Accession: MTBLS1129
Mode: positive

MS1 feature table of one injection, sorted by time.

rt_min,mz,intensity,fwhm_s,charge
11.30,220.169,2.7e3,2,1
11.30,409.867,1.9e3,13,-
11.32,257.979,6.1e3,4,-
11.32,155.980,3.0e3,3,-
11.33,219.005,5.4e3,34,-
11.33,217.994,3.2e3,3,-
11.33,263.928,2.1e3,12,-
11.34,231.904,2.2e3,4,-
11.35,307.908,2.7e3,5,-
11.38,254.997,4.7e3,38,-
11.39,216.089,2.5e3,4,-
11.40,307.904,2.7e3,7,-
11.40,146.978,2.2e3,2,-
11.41,257.975,6.9e3,2,-
11.42,111.984,2.6e3,3,-
11.43,271.920,8.6e3,2,-
11.43,216.086,2.6e3,3,-
11.44,112.978,2.7e3,12,-
11.45,111.968,2.7e3,5,-
11.45,239.969,2.3e3,4,-
11.46,155.977,3.0e3,24,-
11.46,276.895,2.7e3,12,-
11.46,231.910,2.3e3,3,-
11.47,236.942,4.5e3,4,-
11.47,247.891,2.4e3,2,-
11.49,216.083,2.7e3,5,-
11.50,77.039,1.1e4,2,-
11.50,100.113,7.6e3,1,-
11.50,404.936,5.6e3,2,-
11.50,368.846,5.1e3,2,-
11.50,187.928,3.3e3,3,-
11.50,256.951,2.7e3,8,-
11.50,461.809,2.3e3,2,-
11.50,432.856,2.1e3,2,-
11.50,318.053,1.9e3,2,-
11.51,255.945,8.4e3,8,-
11.51,257.979,8.0e3,6,-
11.51,145.001,4.0e3,33,-
11.51,325.915,3.5e3,57,-
11.51,357.078,2.7e3,32,-
11.51,307.908,2.9e3,17,-
11.51,261.898,2.4e3,27,-
11.53,274.961,3.2e3,6,-
11.53,357.076,2.6e3,3,-
11.53,112.957,2.4e3,5,-
11.54,236.942,4.0e3,2,-
11.54,220.169,3.1e3,4,-
11.55,247.891,2.3e3,8,-
11.57,236.939,3.8e3,3,-
11.59,357.083,2.7e3,3,-
11.59,216.083,2.5e3,4,-
11.59,217.994,2.4e3,2,-
11.61,220.166,2.9e3,6,-
11.62,236.942,3.9e3,9,-
11.62,274.965,3.1e3,2,-
11.63,255.942,7.2e3,3,-
11.63,112.957,2.2e3,5,-
11.63,266.882,2.0e3,4,-
11.64,220.169,3.1e3,3,-
11.65,219.008,3.9e3,3,-
11.68,231.907,2.8e3,4,-
11.68,112.006,2.4e3,3,-
11.68,112.978,2.3e3,14,-
11.70,274.965,3.5e3,4,-
11.70,239.969,3.0e3,12,-
11.70,219.899,2.4e3,3,-
11.71,247.891,2.0e3,3,-
11.71,272.933,3.2e3,7,-
11.74,218.000,2.5e3,9,-
11.76,255.945,7.9e3,14,-
11.76,236.939,3.4e3,3,-
11.77,216.089,2.5e3,3,-
11.77,307.904,2.2e3,4,-
11.79,219.896,2.4e3,8,-
11.79,344.877,1.9e3,9,-
11.81,185.559,3.4e3,43,-
11.82,239.966,2.7e3,6,-
11.82,275.987,2.3e3,3,-
11.83,274.965,3.5e3,4,-
11.86,216.089,2.6e3,5,1
11.86,248.904,2.0e3,3,-
11.87,241.995,2.1e3,20,-
11.87,219.008,3.9e3,3,-
11.87,217.994,2.1e3,3,-
11.88,307.906,2.1e3,3,-
11.89,255.000,3.9e3,6,-
11.89,308.956,2.5e3,21,-
11.89,231.907,3.0e3,12,-
11.90,239.969,2.9e3,9,-
11.91,241.999,2.1e3,2,-
11.93,254.997,4.5e3,11,-
11.93,112.977,2.0e3,3,-
11.94,282.907,2.0e3,2,-
11.94,191.942,2.2e3,3,-
11.96,275.987,2.2e3,4,-
